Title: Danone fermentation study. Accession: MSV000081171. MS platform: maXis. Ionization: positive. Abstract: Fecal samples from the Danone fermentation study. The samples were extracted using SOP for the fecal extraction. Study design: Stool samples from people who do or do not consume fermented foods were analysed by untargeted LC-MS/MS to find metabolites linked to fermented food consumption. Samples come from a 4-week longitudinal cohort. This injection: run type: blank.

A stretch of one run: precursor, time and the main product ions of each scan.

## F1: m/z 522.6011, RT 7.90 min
142.947: 3
154.981: 2
185.859: 2
243.146: 2
270.188: 5
270.318: 3
286.841: 2
322.799: 2
333.829: 2
353.179: 2
355.028: 2
403.314: 2
479.258: 5
479.318: 3
480.255: 2
480.282: 2
504.576: 3
520.320: 3
520.427: 2
520.515: 2
520.582: 5
522.598: 100

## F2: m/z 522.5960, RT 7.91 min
93.071: 2
151.149: 2
175.139: 2
181.161: 2
223.164: 2
233.083: 2
233.174: 2
301.053: 2
331.296: 2
339.170: 2
354.308: 2
364.816: 1
385.257: 2
418.968: 1
448.713: 2
456.794: 1
482.744: 2
490.345: 2
495.042: 2
520.438: 2
520.590: 3
522.598: 100

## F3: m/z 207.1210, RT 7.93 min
83.056: 16
84.043: 7
124.088: 5
125.067: 4
143.995: 5
148.087: 29
149.085: 4
150.040: 7
165.112: 55
166.096: 25
207.123: 100

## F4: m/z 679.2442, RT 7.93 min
337.103: 46
338.106: 9
339.104: 3
365.136: 100
366.140: 29
367.137: 6
677.412: 4

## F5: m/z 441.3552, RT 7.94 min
123.116: 3
125.098: 4
137.124: 4
164.057: 3
181.073: 4
205.153: 4
238.927: 3
261.167: 3
270.214: 5
275.225: 5
301.800: 4
315.216: 4
344.831: 5
365.318: 5
375.363: 3
438.452: 6
438.504: 100
439.505: 54

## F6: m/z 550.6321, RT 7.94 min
84.086: 6
87.040: 14
126.134: 6
171.064: 7
177.103: 6
184.890: 6
191.003: 7
193.121: 5
233.046: 6
233.077: 7
238.192: 8
273.160: 5
298.345: 9
307.111: 10
337.108: 6
339.106: 5
367.258: 7
486.826: 8
524.913: 9
527.904: 6
547.479: 5
550.628: 100

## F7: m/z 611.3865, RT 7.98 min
81.029: 5
87.043: 41
88.049: 5
101.055: 3
133.092: 3
186.099: 2
203.128: 5
215.151: 3
229.138: 3
255.231: 4
287.187: 3
287.690: 2
316.705: 3
355.256: 3
457.280: 4
533.001: 2
560.349: 2
588.391: 4
607.928: 2
608.913: 9
609.417: 21
611.389: 100

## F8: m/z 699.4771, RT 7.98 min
101.095: 3
115.068: 2
117.090: 6
175.134: 5
184.069: 3
186.129: 4
215.144: 7
222.127: 3
244.166: 4
267.327: 2
296.271: 2
311.291: 3
337.102: 12
338.108: 4
343.969: 2
371.286: 3
425.197: 2
662.966: 2
697.004: 10
697.505: 19
697.623: 2
699.475: 100

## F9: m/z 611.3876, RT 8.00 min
81.031: 2
87.042: 22
88.046: 4
115.079: 3
117.087: 2
175.140: 2
200.122: 8
203.133: 3
204.128: 2
206.989: 3
229.142: 4
258.157: 3
300.089: 3
337.102: 8
417.242: 3
588.882: 3
589.392: 3
608.245: 2
608.912: 9
609.073: 3
609.411: 13
611.386: 100

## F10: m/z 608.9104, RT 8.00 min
81.030: 17
87.042: 100
128.924: 22
175.129: 18
200.120: 32
203.119: 20
229.141: 36
258.163: 24
261.131: 34
286.838: 20
313.190: 22
328.920: 17
343.174: 17
415.240: 16
432.294: 17
510.420: 20
588.400: 19
588.848: 20
606.373: 16
606.444: 23
606.931: 19
608.916: 72

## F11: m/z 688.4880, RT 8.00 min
80.950: 8
85.051: 9
117.090: 100
135.103: 8
146.111: 9
175.135: 18
186.124: 32
213.048: 8
215.149: 18
233.175: 24
244.166: 18
262.199: 9
291.215: 12
337.101: 19
350.273: 10
359.215: 8
371.243: 12
376.817: 8
405.807: 9
621.415: 11
685.439: 9
686.504: 8

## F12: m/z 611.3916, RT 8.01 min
87.043: 45
117.093: 5
145.095: 3
166.128: 3
196.142: 4
200.120: 8
204.128: 4
258.174: 5
261.130: 5
316.688: 4
344.254: 3
457.281: 5
494.390: 4
568.940: 4
576.347: 4
586.415: 5
589.875: 4
596.493: 4
608.909: 10
609.418: 10
609.850: 3
611.387: 100

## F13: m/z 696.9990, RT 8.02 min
87.043: 28
99.078: 41
117.090: 100
175.131: 84
178.944: 24
233.179: 41
244.164: 32
284.033: 22
302.210: 30
313.192: 27
331.239: 26
337.103: 91
355.296: 21
430.289: 25
448.295: 24
487.314: 32
598.777: 25
686.512: 33
688.479: 43
689.000: 27
693.475: 22
697.002: 44

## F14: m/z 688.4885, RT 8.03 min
81.032: 12
99.079: 11
101.094: 13
117.090: 100
159.139: 7
175.132: 49
176.140: 15
177.126: 7
186.124: 31
215.146: 40
233.177: 21
244.167: 26
256.157: 7
273.157: 10
273.187: 18
291.216: 14
299.727: 9
302.213: 8
313.204: 9
331.237: 7
337.101: 7
686.575: 8

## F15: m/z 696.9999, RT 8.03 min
117.089: 100
123.044: 21
130.085: 20
175.134: 27
204.087: 16
215.147: 36
233.173: 20
273.188: 27
291.221: 20
313.200: 22
331.225: 16
337.104: 58
355.279: 27
371.242: 26
389.262: 21
389.767: 22
397.387: 16
433.912: 18
487.325: 24
688.483: 36
694.555: 19
697.003: 90

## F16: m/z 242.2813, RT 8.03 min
85.100: 16
163.141: 2
200.961: 2
229.061: 4
233.878: 2
242.284: 100

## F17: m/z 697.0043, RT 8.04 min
81.032: 38
82.945: 19
123.068: 19
175.133: 62
198.123: 19
215.146: 18
233.172: 32
244.165: 62
245.165: 17
255.149: 26
258.161: 24
273.182: 36
284.893: 18
299.735: 38
337.102: 75
383.318: 23
427.261: 17
447.304: 31
487.330: 21
503.314: 17
689.979: 34
697.002: 100

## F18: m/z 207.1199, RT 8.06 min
83.059: 7
87.032: 7
107.047: 6
124.087: 24
147.949: 6
148.000: 6
148.083: 28
148.156: 6
149.092: 7
150.070: 8
165.114: 100
166.098: 36
191.085: 6

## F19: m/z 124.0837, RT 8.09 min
83.056: 7
84.034: 3
115.966: 4
116.969: 3
124.087: 100

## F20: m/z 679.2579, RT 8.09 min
117.088: 6
243.098: 4
291.216: 4
337.105: 61
338.104: 10
365.085: 4
365.134: 100
366.137: 28
367.143: 5
677.411: 5

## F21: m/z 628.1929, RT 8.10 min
87.042: 20
167.054: 17
223.062: 63
224.067: 24
225.046: 73
227.046: 18
233.175: 17
285.009: 34
286.011: 23
297.078: 21
299.062: 55
355.068: 100
356.071: 28
359.028: 22
371.098: 82
372.099: 28
373.104: 20
384.336: 21
445.126: 27
446.120: 28
625.549: 21
626.545: 26

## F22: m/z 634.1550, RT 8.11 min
87.044: 9
88.046: 9
117.085: 9
119.958: 9
150.042: 9
206.140: 11
225.053: 9
229.039: 10
299.058: 16
300.084: 9
301.063: 23
311.298: 14
337.108: 14
342.202: 10
357.069: 18
360.065: 13
371.104: 16
372.095: 14
373.093: 24
457.287: 9
539.773: 9
634.153: 100

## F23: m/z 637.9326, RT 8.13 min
81.031: 22
87.042: 100
99.083: 23
101.059: 25
101.096: 32
115.081: 22
117.090: 25
137.107: 23
203.127: 19
229.139: 25
311.285: 15
330.222: 15
553.305: 15
615.345: 16
617.314: 21
631.411: 18
632.426: 20
635.124: 16
635.419: 24
635.467: 16
635.951: 18
637.929: 73

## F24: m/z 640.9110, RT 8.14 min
87.043: 49
89.058: 7
133.082: 11
145.083: 14
200.125: 23
203.128: 8
229.140: 14
233.176: 11
254.137: 9
283.269: 8
300.105: 7
311.291: 8
417.237: 9
494.429: 7
598.756: 8
610.057: 7
618.397: 6
637.917: 21
638.427: 24
638.924: 8
638.956: 10
640.915: 100

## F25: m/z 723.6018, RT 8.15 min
99.080: 2
117.093: 6
141.065: 2
164.929: 2
175.133: 2
184.071: 2
186.118: 2
224.173: 3
244.164: 2
267.193: 2
289.292: 2
291.206: 2
299.735: 2
302.207: 2
331.220: 2
389.239: 3
421.971: 2
429.301: 2
524.298: 2
685.444: 2
721.472: 3
723.601: 100

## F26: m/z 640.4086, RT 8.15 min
87.042: 18
89.046: 3
101.072: 2
117.088: 3
203.128: 7
229.143: 5
260.883: 3
283.271: 3
299.149: 2
316.718: 4
337.098: 4
395.248: 3
417.271: 3
588.917: 4
605.892: 3
617.332: 2
617.909: 5
637.928: 14
638.380: 3
638.444: 10
638.622: 4
640.411: 100

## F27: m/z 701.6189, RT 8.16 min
117.088: 22
192.188: 11
215.037: 10
337.106: 16
365.132: 18
384.325: 100
385.334: 34
401.356: 46
402.358: 33
665.601: 53
666.523: 12
666.586: 21
666.625: 29
667.610: 18
683.612: 40
684.629: 18
686.626: 10
698.459: 29
698.959: 32
699.474: 61
699.980: 68
701.612: 77

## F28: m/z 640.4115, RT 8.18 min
81.029: 8
87.042: 27
116.982: 3
179.047: 3
185.111: 3
203.126: 8
229.146: 6
241.104: 3
258.143: 3
261.120: 4
261.170: 5
271.156: 4
325.195: 4
418.329: 4
533.359: 3
554.857: 3
588.403: 3
621.130: 4
633.806: 4
637.928: 9
638.437: 8
640.408: 100

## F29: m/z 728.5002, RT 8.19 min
99.081: 2
115.071: 2
117.089: 6
133.107: 2
175.132: 3
186.125: 2
215.145: 3
253.846: 3
273.185: 3
291.218: 2
302.208: 3
337.104: 2
417.356: 2
563.377: 2
621.410: 2
717.505: 2
724.609: 2
725.491: 2
726.021: 17
726.168: 2
726.523: 10
728.499: 100

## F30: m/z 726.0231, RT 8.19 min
81.028: 32
87.043: 20
101.093: 26
117.089: 78
137.107: 35
175.131: 100
186.121: 66
233.174: 68
244.162: 37
353.218: 25
365.125: 20
371.229: 20
389.260: 25
405.979: 21
487.323: 19
502.877: 19
687.451: 20
717.412: 21
718.012: 24
718.502: 19
723.545: 26
723.596: 77

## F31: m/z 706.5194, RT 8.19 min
99.081: 3
101.096: 7
117.090: 41
118.092: 6
146.112: 9
175.131: 22
184.069: 12
204.154: 13
233.171: 11
243.100: 4
262.195: 3
313.277: 6
365.136: 100
366.142: 15
682.483: 5
697.532: 3
703.633: 19
704.501: 4
704.629: 17

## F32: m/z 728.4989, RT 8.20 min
117.090: 3
175.132: 5
176.141: 3
177.119: 3
186.127: 2
233.173: 11
244.166: 4
253.172: 2
255.153: 2
291.214: 3
302.208: 4
365.135: 3
446.764: 2
563.376: 2
658.451: 2
661.454: 2
717.489: 2
725.191: 2
725.497: 2
726.026: 22
726.516: 10
728.498: 100

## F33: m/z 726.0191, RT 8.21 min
87.043: 35
117.090: 67
157.103: 22
157.123: 20
175.131: 48
186.121: 26
204.150: 19
215.148: 35
233.172: 43
244.161: 42
273.189: 53
302.215: 27
323.089: 18
337.106: 34
365.145: 19
465.345: 17
543.603: 15
596.230: 16
688.994: 23
717.517: 16
723.595: 32
726.024: 100

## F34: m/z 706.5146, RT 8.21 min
108.083: 3
117.089: 41
118.095: 4
175.132: 25
184.073: 12
195.144: 5
202.064: 3
233.171: 10
262.194: 8
291.216: 3
309.229: 4
357.239: 4
365.134: 100
366.136: 13
367.228: 4
400.954: 3
447.329: 4
619.449: 3
669.464: 4
703.582: 7
703.631: 26
704.635: 15

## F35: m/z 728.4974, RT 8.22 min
81.030: 3
117.089: 6
137.109: 2
175.132: 2
184.078: 2
234.179: 2
244.160: 3
273.186: 3
291.219: 3
313.199: 2
337.106: 3
338.112: 1
447.289: 2
717.502: 2
718.007: 2
725.484: 2
725.634: 2
725.829: 2
726.020: 15
726.153: 2
726.527: 7
728.498: 100

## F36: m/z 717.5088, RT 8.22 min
81.029: 37
87.042: 8
117.091: 100
135.115: 9
136.099: 8
165.052: 9
175.134: 67
186.122: 19
215.144: 33
216.150: 8
233.172: 27
244.167: 28
255.132: 9
291.221: 8
297.258: 9
299.745: 9
302.713: 10
459.359: 8
505.333: 21
563.381: 18
621.428: 8
631.371: 8

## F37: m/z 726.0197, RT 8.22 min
81.028: 19
87.041: 23
101.093: 22
117.090: 64
157.104: 16
175.129: 66
215.157: 31
233.168: 18
244.165: 50
337.106: 33
349.258: 22
349.428: 21
365.135: 22
447.295: 18
488.324: 18
621.425: 38
679.466: 16
717.510: 22
720.016: 16
722.586: 41
723.596: 43
726.025: 100

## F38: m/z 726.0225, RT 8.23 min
81.036: 12
87.043: 13
99.080: 16
115.078: 15
117.090: 37
175.135: 23
186.124: 14
195.811: 12
215.140: 26
233.171: 49
244.168: 23
262.202: 15
302.205: 15
337.103: 16
377.253: 13
389.243: 13
563.371: 13
717.508: 18
722.590: 88
723.531: 12
723.606: 26
726.022: 100

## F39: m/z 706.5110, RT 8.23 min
85.022: 6
87.042: 10
115.073: 7
116.063: 6
117.090: 57
137.112: 5
175.132: 36
184.071: 22
204.153: 17
233.173: 8
291.218: 11
324.258: 6
337.106: 7
356.283: 5
365.079: 11
365.136: 100
366.138: 34
389.293: 6
703.430: 7
703.615: 8
703.657: 5
704.639: 6

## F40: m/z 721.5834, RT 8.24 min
108.093: 7
115.074: 14
117.090: 35
119.949: 6
137.105: 8
175.133: 14
176.138: 8
176.942: 6
185.905: 6
233.184: 6
234.195: 6
270.715: 6
291.217: 8
313.207: 12
447.297: 10
468.323: 6
551.558: 6
552.503: 6
583.856: 8
718.034: 7
718.819: 7
721.592: 100

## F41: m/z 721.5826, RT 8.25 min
99.078: 15
115.078: 26
117.089: 79
157.126: 14
175.131: 23
204.155: 20
215.145: 19
224.179: 14
233.174: 14
244.165: 19
267.176: 12
273.185: 14
325.215: 16
331.202: 15
331.223: 16
390.263: 13
405.184: 12
447.287: 18
563.378: 17
627.365: 13
662.432: 13
721.587: 100

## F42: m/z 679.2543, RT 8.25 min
337.106: 61
338.108: 11
365.089: 4
365.135: 100
366.141: 20
367.137: 3
381.381: 5
677.421: 6

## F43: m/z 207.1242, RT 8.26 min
80.946: 6
83.062: 10
84.044: 9
124.084: 11
124.112: 3
125.068: 6
125.090: 7
125.873: 3
148.085: 54
149.087: 4
165.112: 94
166.098: 30
167.102: 3
174.850: 4
189.074: 4
207.122: 100

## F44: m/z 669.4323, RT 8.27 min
87.022: 4
87.042: 26
88.049: 4
101.094: 4
117.095: 4
149.049: 7
156.097: 5
157.109: 5
284.130: 5
337.100: 4
371.235: 5
493.994: 4
604.592: 5
630.172: 4
644.397: 4
646.915: 4
665.456: 5
665.945: 4
666.623: 4
666.967: 16
667.454: 15
669.429: 100

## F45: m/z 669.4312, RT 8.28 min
81.029: 4
87.042: 39
117.089: 4
157.120: 4
175.132: 5
203.129: 4
234.174: 4
258.166: 7
259.176: 7
319.210: 4
337.095: 5
338.231: 5
356.334: 5
365.124: 5
500.007: 4
504.095: 4
572.305: 4
646.433: 7
666.958: 18
667.448: 21
667.610: 4
669.433: 100

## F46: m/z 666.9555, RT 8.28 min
87.043: 100
117.085: 17
137.054: 8
140.073: 8
203.127: 10
217.098: 9
233.172: 7
255.160: 7
261.184: 9
290.726: 7
311.299: 16
387.166: 7
432.229: 7
439.195: 9
552.342: 9
594.396: 8
600.784: 7
608.400: 7
646.437: 14
664.485: 9
664.992: 16
666.957: 44

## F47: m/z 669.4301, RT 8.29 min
81.031: 2
87.044: 26
157.121: 2
200.121: 10
203.127: 5
221.048: 2
229.144: 4
233.175: 3
243.158: 2
258.167: 11
311.289: 2
319.213: 4
337.103: 3
451.276: 3
487.295: 2
571.862: 2
646.418: 3
646.932: 4
666.954: 35
667.401: 3
667.449: 24
669.431: 100

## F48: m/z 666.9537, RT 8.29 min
87.043: 78
88.046: 9
115.075: 7
117.093: 10
200.123: 21
203.128: 9
215.136: 7
229.140: 10
241.182: 8
258.163: 12
283.265: 7
311.294: 10
313.719: 6
319.207: 11
337.100: 8
365.134: 10
475.284: 9
533.300: 6
646.926: 7
664.465: 21
664.972: 13
666.951: 100

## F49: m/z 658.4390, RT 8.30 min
85.103: 8
87.042: 100
99.080: 22
117.091: 13
145.084: 8
156.101: 11
158.971: 8
159.146: 11
166.133: 12
175.132: 8
197.109: 7
203.127: 30
233.150: 8
233.179: 31
234.184: 8
255.156: 11
285.238: 10
429.256: 8
437.266: 7
613.407: 9
640.445: 7
656.031: 8

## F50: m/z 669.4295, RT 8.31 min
87.042: 26
140.118: 2
145.083: 3
200.119: 13
201.128: 2
203.127: 3
229.150: 3
258.159: 2
287.178: 3
319.210: 2
359.167: 2
382.328: 2
417.257: 2
471.131: 2
577.493: 2
646.425: 4
647.926: 2
650.424: 2
652.568: 2
666.953: 32
667.461: 13
669.433: 100

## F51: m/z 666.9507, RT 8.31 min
81.030: 16
87.042: 60
99.078: 6
117.091: 8
176.132: 7
200.123: 18
203.127: 9
206.138: 6
229.146: 12
233.178: 12
258.167: 13
287.187: 10
292.226: 6
299.868: 7
311.291: 7
316.205: 13
337.110: 7
578.524: 6
646.433: 10
663.426: 8
664.476: 29
666.955: 100

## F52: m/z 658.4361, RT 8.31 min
81.068: 6
82.031: 6
87.043: 100
117.088: 14
145.083: 12
175.141: 13
200.119: 23
203.125: 36
258.122: 7
258.164: 8
261.152: 6
267.160: 5
287.183: 11
290.958: 6
291.179: 6
291.216: 8
313.718: 6
321.203: 6
337.103: 9
524.381: 5
654.887: 6
656.501: 8

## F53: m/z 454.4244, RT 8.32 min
85.098: 10
89.057: 7
138.125: 23
165.077: 9
166.119: 20
184.132: 44
268.301: 13
269.309: 8
270.310: 38
271.318: 10
275.828: 8
284.812: 11
337.104: 12
408.426: 22
409.428: 8
413.199: 7
413.263: 18
436.415: 100
437.421: 14
452.483: 13
452.518: 38
454.429: 74

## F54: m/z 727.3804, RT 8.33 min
117.089: 7
337.103: 100
338.104: 16
413.270: 4
725.840: 4

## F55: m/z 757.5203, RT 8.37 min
81.030: 4
101.094: 1
117.088: 3
118.095: 2
175.132: 6
244.170: 2
255.153: 2
270.711: 1
271.152: 1
273.191: 3
284.293: 2
331.205: 1
365.136: 11
366.138: 3
417.251: 2
447.296: 2
473.304: 1
563.382: 2
748.046: 1
755.043: 13
755.542: 7
757.522: 100

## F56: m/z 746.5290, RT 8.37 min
117.090: 100
175.131: 18
176.132: 12
186.122: 24
215.143: 28
233.173: 55
244.170: 22
273.189: 17
291.216: 14
302.213: 15
305.877: 11
447.300: 11
505.343: 12
603.409: 11
679.466: 12
719.474: 11
743.206: 21
743.520: 14
743.854: 12
744.168: 25
744.490: 12
744.854: 48

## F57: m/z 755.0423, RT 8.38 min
81.028: 16
87.043: 11
117.089: 54
175.131: 21
184.068: 11
215.142: 20
233.173: 16
244.175: 10
255.155: 15
302.205: 15
331.207: 12
349.254: 10
365.133: 34
366.137: 13
389.257: 10
417.257: 11
418.278: 12
476.335: 10
503.320: 13
746.532: 9
751.523: 10
755.040: 100

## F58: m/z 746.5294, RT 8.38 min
81.029: 16
115.074: 13
117.089: 100
118.093: 11
175.131: 39
186.123: 44
215.141: 19
233.174: 44
244.167: 26
270.708: 10
271.218: 10
273.189: 17
291.217: 18
302.217: 16
389.253: 17
429.280: 16
679.465: 12
737.486: 11
743.550: 10
744.174: 9
744.500: 14
744.847: 65

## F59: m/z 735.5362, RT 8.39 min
99.080: 29
115.073: 32
117.090: 92
137.105: 19
157.120: 26
166.128: 25
175.133: 100
176.133: 24
184.080: 29
204.152: 40
233.175: 85
262.190: 22
286.857: 22
337.107: 31
349.248: 16
366.146: 20
380.324: 17
381.250: 18
554.374: 18
733.453: 20
733.542: 61
733.635: 17

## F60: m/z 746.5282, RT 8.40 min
81.028: 17
87.042: 16
99.080: 27
101.095: 21
117.090: 100
175.134: 60
186.124: 75
200.122: 17
215.143: 34
233.174: 35
235.158: 19
244.169: 28
273.186: 60
325.223: 18
331.222: 27
389.251: 40
409.275: 26
679.440: 20
738.525: 17
744.184: 17
744.851: 79
746.518: 24
